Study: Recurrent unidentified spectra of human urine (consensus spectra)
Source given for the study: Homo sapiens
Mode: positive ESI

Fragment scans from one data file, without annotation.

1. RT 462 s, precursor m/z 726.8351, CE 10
mz;INTENSITY
75.0672;5
85.1125;4
93.0740;4
103.9516;5
117.1127;5
119.0929;5
153.9735;5
178.2263;15
227.0594;5
245.8947;4
263.1367;4
266.9198;5
294.8538;5
326.0385;10
351.1069;4
398.9590;4
400.4735;5
418.1805;5
460.7657;5
476.4200;5
516.3281;5
531.9835;5
602.4437;4
652.0417;5
669.2766;4
684.7560;4
703.1879;5
726.8357;100

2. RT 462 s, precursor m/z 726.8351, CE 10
mz;INTENSITY
162.9373;6
219.0956;5
221.0728;5
221.8239;6
232.8894;4
274.8476;3
326.0383;10
327.2090;5
471.9836;6
540.0828;6
542.5318;5
564.5486;5
568.5524;5
604.3100;6
607.1371;5
632.1695;6
679.7130;5
726.8343;100

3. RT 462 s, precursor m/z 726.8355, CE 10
mz;INTENSITY
64.9788;5
82.8749;5
85.0587;5
153.9474;4
180.7860;5
181.2262;3
226.0925;5
311.3224;3
390.0336;5
464.2092;6
546.4240;3
564.1949;5
615.6251;4
661.7525;5
726.8347;100

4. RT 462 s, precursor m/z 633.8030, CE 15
mz;INTENSITY
97.0146;2
144.9849;2
145.9761;2
178.2271;11
187.1074;3
192.1104;3
194.9886;3
199.8707;3
228.8350;3
301.3332;2
382.9181;2
403.9576;3
457.1868;10
458.8937;3
489.1378;3
512.1425;14
513.1422;3
533.7637;4
534.2630;7
590.2842;2
611.8340;3
633.8022;100

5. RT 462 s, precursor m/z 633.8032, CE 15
mz;INTENSITY
84.8845;1
160.8347;2
187.1078;2
201.0872;3
278.1096;2
287.6964;2
350.0554;2
357.1766;2
454.8970;2
512.1409;3
521.6654;2
533.7631;9
534.2631;3
617.1597;2
623.0643;2
633.8026;100

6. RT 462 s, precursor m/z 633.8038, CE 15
mz;INTENSITY
76.9000;1
87.9975;1
108.9072;1
127.9105;1
130.0279;1
132.0154;1
143.8508;1
145.9762;2
170.0638;1
187.1073;2
201.0870;2
320.2658;1
340.7135;1
357.1781;2
393.8233;1
401.7681;1
422.2950;1
457.1864;3
468.3469;1
470.1886;1
512.1406;9
513.1445;3
533.7608;8
534.2656;2
576.3455;1
624.8000;1
633.8025;100

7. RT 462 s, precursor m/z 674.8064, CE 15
mz;INTENSITY
116.0704;7
286.1399;100
287.1441;13

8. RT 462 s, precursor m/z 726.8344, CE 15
mz;INTENSITY
69.9909;2
91.1091;2
136.1793;4
159.8120;4
178.2273;9
180.9534;3
192.9352;4
195.2468;4
219.0541;3
299.9176;2
326.0374;6
345.1410;10
368.1064;4
368.7121;4
379.2017;4
439.9150;4
490.3237;4
554.7708;4
556.4707;4
647.0154;3
649.0422;4
657.5542;4
726.8345;100

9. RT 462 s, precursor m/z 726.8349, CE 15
mz;INTENSITY
100.1057;2
106.0475;3
190.9845;3
210.0616;3
222.9406;2
223.1239;3
247.1224;4
263.8374;3
292.8925;2
326.0380;12
345.1410;13
364.3634;3
374.0481;3
461.8440;4
576.1593;3
594.3188;5
726.8348;100

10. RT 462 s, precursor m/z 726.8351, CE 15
mz;INTENSITY
55.9130;3
69.9822;3
99.9267;4
199.1912;4
229.9835;4
316.8844;3
326.0378;6
337.3097;3
345.1419;20
411.7935;3
429.0897;4
520.8221;4
555.2694;3
615.8334;3
709.1020;3
726.8347;100

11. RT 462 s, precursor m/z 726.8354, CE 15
mz;INTENSITY
66.0276;6
85.9790;5
130.1313;4
178.2276;8
187.0301;5
232.9420;5
276.2181;5
283.1490;5
341.1321;6
345.1413;12
362.7769;4
451.4046;5
451.9251;5
458.4974;5
482.8517;5
497.8927;5
525.7728;4
541.1813;5
544.9354;5
554.7685;6
622.8658;6
635.1039;5
726.8347;100

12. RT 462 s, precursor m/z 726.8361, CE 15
mz;INTENSITY
102.0459;4
112.0187;5
133.1698;4
160.0066;4
190.0958;5
191.9312;5
233.2915;3
248.1595;5
252.9044;3
262.1404;5
287.8673;5
326.0388;8
327.0421;5
345.1410;8
407.4695;4
453.9346;6
488.4624;5
527.5991;5
726.8346;100

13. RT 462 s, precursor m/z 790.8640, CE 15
mz;INTENSITY
61.9584;4
75.9664;6
120.0896;6
128.0885;5
146.0239;6
149.0195;6
199.9877;4
201.9422;5
219.8531;6
258.9705;5
322.1532;6
326.0375;9
345.1414;16
352.8653;5
365.8110;6
413.2494;5
443.4652;6
460.2083;4
499.1727;6
519.8116;6
520.3897;6
588.1176;6
646.4542;6
737.8593;7
752.1232;6
790.8642;100

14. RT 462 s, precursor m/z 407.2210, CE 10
mz;INTENSITY
407.2208;100

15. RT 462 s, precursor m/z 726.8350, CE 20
mz;INTENSITY
85.0964;4
152.8992;3
173.0926;5
178.2243;22
201.0871;11
205.0004;4
216.9219;4
258.1094;8
286.1402;12
300.1194;4
310.7964;4
317.1454;13
326.0376;5
327.1305;16
345.1408;75
346.1437;7
356.2886;3
383.1548;5
383.1932;19
393.9249;4
440.2174;5
534.5294;4
543.5684;4
554.7672;22
555.2671;11
726.8343;100

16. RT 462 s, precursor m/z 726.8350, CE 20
mz;INTENSITY
98.1046;6
117.9252;4
173.0917;8
198.8383;5
201.0874;15
252.0742;6
256.8741;7
258.1081;10
272.7423;5
286.1412;11
295.8007;6
300.1201;6
317.1463;17
326.0390;10
327.1306;21
345.1410;100
346.1443;6
349.1108;6
359.3594;5
383.1597;7
383.1937;24
490.1188;7
490.8643;6
513.6083;6
554.7676;41
555.2686;9
702.4133;7
726.8352;92

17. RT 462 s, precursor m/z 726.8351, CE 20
mz;INTENSITY
93.0970;5
95.8580;4
118.1020;6
128.8243;6
178.2261;15
182.8725;7
201.0873;15
258.1075;8
276.6928;6
286.1402;18
299.9034;4
300.1209;7
315.9613;6
317.1467;16
326.0386;14
327.1307;22
334.8680;6
345.1411;84
346.1440;8
357.3488;6
383.1939;21
415.2269;6
467.7485;6
554.7672;48
555.2689;13
697.2814;7
726.8341;100

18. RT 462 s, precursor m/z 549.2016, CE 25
mz;INTENSITY
70.0654;6
186.0765;4
274.0927;12
292.1031;6
323.1282;12
403.6532;100
404.1548;36
549.1995;10

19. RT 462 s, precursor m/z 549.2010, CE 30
mz;INTENSITY
70.0651;13
91.0391;5
178.2253;15
186.0763;4
204.0864;5
204.1881;4
274.0917;10
292.1029;7
314.1242;6
323.1279;34
346.1204;8
403.6527;100
404.1543;29
411.1559;7
441.1653;5

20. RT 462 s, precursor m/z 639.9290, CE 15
mz;INTENSITY
54.0665;5
62.0846;8
75.9560;8
100.9978;9
108.0944;9
201.1235;34
229.1183;23
236.1649;13
237.1194;8
275.0219;7
276.9618;8
280.0350;6
417.1251;9
450.7794;7
454.1790;7
457.8286;8
574.7219;9
608.7762;9
639.9283;100

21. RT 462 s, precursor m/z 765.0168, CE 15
mz;INTENSITY
55.0135;5
56.9127;5
70.0656;22
165.9033;5
166.1473;5
167.7981;5
186.0881;7
187.0710;5
187.1081;100
188.1119;6
244.1299;5
322.8201;5
347.9118;5
354.1433;8
357.1773;49
358.1815;8
372.1526;22
454.2304;33
455.2336;9
511.2497;8
525.7458;5
543.1062;5
555.3831;5
591.1541;5
765.0212;8

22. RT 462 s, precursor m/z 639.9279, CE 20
mz;INTENSITY
72.0807;12
78.0767;4
120.0652;15
201.1232;100
202.1266;7
217.2321;5
229.1184;29
232.9659;4
233.0627;5
267.1997;4
283.2374;4
302.1078;5
368.8958;4
433.3838;5
476.2917;5
514.0930;5
632.7665;5
639.9279;25

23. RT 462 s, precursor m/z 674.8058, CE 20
mz;INTENSITY
116.0703;12
171.0761;7
178.2263;6
286.1397;100
287.1425;13

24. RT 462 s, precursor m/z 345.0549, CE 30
mz;INTENSITY
85.0268;5
95.0841;5
123.0791;4
132.0430;5
168.0079;37
200.0343;100
234.0222;28
259.1183;8
284.1137;4
302.1246;10
317.0598;11
327.1193;4
345.0548;7

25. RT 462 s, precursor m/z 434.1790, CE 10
mz;INTENSITY
258.1465;9
434.1787;100

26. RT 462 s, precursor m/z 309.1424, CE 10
mz;INTENSITY
292.1156;1
309.1424;100

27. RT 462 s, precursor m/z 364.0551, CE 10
mz;INTENSITY
151.0385;68
152.0418;5
159.0283;6
169.0491;69
170.0525;24
232.9966;8
271.0285;94
276.0389;37
277.0016;5
280.0338;76
285.0441;94
295.0123;11
313.0230;23
323.0070;29
330.9974;8
335.1025;5
341.0178;70
342.0219;6
342.0971;7
349.0076;7
359.0284;10
364.0542;100

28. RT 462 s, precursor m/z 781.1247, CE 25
mz;INTENSITY
234.0061;8
252.0168;29
270.0274;21
280.0118;5
294.0275;57
309.0384;6
312.0381;13
322.0224;14
350.0174;34
354.0276;10
372.0382;19
410.0387;23
429.0597;100
430.0632;8

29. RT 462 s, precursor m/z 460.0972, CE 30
mz;INTENSITY
147.0580;6
151.9828;7
192.0414;9
197.0407;8
263.0787;21
264.0627;44
268.0780;28
339.0771;51
340.0802;4
341.0927;100
342.0959;8
460.0969;14

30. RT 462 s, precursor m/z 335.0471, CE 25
mz;INTENSITY
115.9823;6
149.0236;9
158.9882;32
201.0100;43
206.0293;16
207.0133;6
231.0245;7
249.0351;100
271.2019;6
275.0142;16
292.0411;5
293.0250;64
335.0467;5

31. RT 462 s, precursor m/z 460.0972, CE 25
mz;INTENSITY
197.0407;9
245.0764;8
263.0786;8
264.0627;22
268.0780;48
339.0771;54
340.0801;4
341.0927;100
342.0957;8
414.0919;6
460.0970;59

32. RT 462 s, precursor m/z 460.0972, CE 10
mz;INTENSITY
268.0779;1
290.9904;3
291.9931;1
292.9911;1
344.1447;1
401.0009;3
419.0550;1
437.0656;1
460.0968;100

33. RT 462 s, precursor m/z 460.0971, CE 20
mz;INTENSITY
197.0405;3
245.0765;2
264.0627;4
268.0779;29
269.0807;2
283.0780;2
339.0770;18
341.0926;30
342.0958;2
401.0011;3
414.0914;5
460.0969;100

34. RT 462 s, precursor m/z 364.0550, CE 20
mz;INTENSITY
125.0591;5
151.0384;100
152.0418;8
169.0490;40
170.0524;11
190.9859;5
232.9965;14
243.0173;6
267.0174;9
275.0072;5
285.0280;16
285.0445;4
295.0123;7
313.0229;18
330.9973;6
341.0178;13
349.0078;5

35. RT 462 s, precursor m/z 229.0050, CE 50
mz;INTENSITY
56.9649;11
70.0653;6
80.9452;6
98.9558;4
115.9823;16
116.9663;32
140.9775;6
158.9881;100
170.0840;4

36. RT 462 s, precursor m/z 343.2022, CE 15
mz;INTENSITY
167.0682;1
319.9738;1
343.2019;100

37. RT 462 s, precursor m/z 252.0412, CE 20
mz;INTENSITY
163.9882;22
179.9831;5
181.9988;32
205.9986;14
206.0126;4
208.0144;66
224.0231;4
228.9135;10
228.9246;4
235.1167;4
250.0254;10
252.0407;100

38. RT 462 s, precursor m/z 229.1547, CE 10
mz;INTENSITY
184.0968;1
201.0096;1
206.0117;1
212.0916;1
229.1547;100

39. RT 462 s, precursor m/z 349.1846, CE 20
mz;INTENSITY
145.1011;2
146.0601;3
173.0404;1
173.0962;1
174.0550;1
220.9777;1
238.9885;1
245.0012;3
289.0422;2
303.0437;1
308.9626;1
331.0378;1
349.1838;100

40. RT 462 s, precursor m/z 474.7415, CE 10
mz;INTENSITY
145.0609;1
232.0927;4
262.1514;2
285.1553;1
303.1663;2
313.1508;8
331.1614;6
390.2105;2
393.7087;2
402.7143;4
403.2152;1
444.2459;5
465.7360;14
466.2372;5
474.7412;100

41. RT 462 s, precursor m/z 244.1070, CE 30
mz;INTENSITY
156.0909;100
175.0625;5
203.0812;7

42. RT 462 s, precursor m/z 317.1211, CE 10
mz;INTENSITY
123.0804;1
141.0911;1
294.0269;4
317.1210;100

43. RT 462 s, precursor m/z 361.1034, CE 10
mz;INTENSITY
185.0711;7
361.1034;100

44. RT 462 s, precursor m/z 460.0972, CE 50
mz;INTENSITY
55.0171;10
74.0229;8
77.0048;5
84.0436;5
98.9835;18
112.0750;8
114.0365;12
124.0750;22
130.0315;23
147.0580;9
149.0737;5
151.0384;8
151.9828;20
165.0306;7
165.1016;37
166.0857;21
173.0372;4
175.0530;4
192.0414;100
193.0451;4
210.0521;14
218.0123;4
222.0524;21
243.1156;8
263.0787;36
264.0628;69
341.0928;8

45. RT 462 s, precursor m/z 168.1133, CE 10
mz;INTENSITY
84.9599;1
126.9723;1
144.9614;1
151.0968;1
168.1133;100

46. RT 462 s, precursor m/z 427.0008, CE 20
mz;INTENSITY
222.9919;21
241.0023;100
259.0128;20
345.0285;24
347.0442;54

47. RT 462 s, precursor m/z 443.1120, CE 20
mz;INTENSITY
146.0601;4
178.0324;99
267.0801;100
267.1214;10
290.0768;7
443.1130;10

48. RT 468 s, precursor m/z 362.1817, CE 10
mz;INTENSITY
88.9621;2
94.8589;2
102.0236;2
116.0708;10
125.8946;2
151.0750;4
158.8080;1
160.0602;5
160.8572;2
169.0857;3
178.2262;8
186.0580;7
191.1692;2
220.8936;2
221.0231;4
238.9957;2
241.0127;3
264.0178;3
264.9372;2
278.8584;1
302.9960;10
320.0103;3
321.0063;14
327.1068;3
339.0164;2
344.1157;6
362.1807;100

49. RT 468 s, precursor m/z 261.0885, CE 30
mz;INTENSITY
98.0598;100
122.0263;16
164.0363;4

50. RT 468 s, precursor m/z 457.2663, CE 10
mz;INTENSITY
116.0618;2
178.2187;2
185.8251;1
217.1546;2
218.0565;1
223.2189;2
229.1358;2
253.0401;1
269.1507;2
281.1015;2
377.6686;1
457.2657;100

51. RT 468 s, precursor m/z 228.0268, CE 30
mz;INTENSITY
55.9335;20
56.9639;16
84.9590;100
91.9548;20
98.9859;17
102.9696;28
114.0656;39
114.9709;30
116.9965;27
118.9668;12
119.9498;11
119.9746;47
120.9803;15
135.0072;45
136.9527;8
144.9916;12
153.0179;9
153.9556;8
157.0716;8
162.9910;17
163.0023;43
163.9400;15
181.0129;10
181.9507;29
183.9815;8
203.9384;8
210.1124;8
228.0262;9
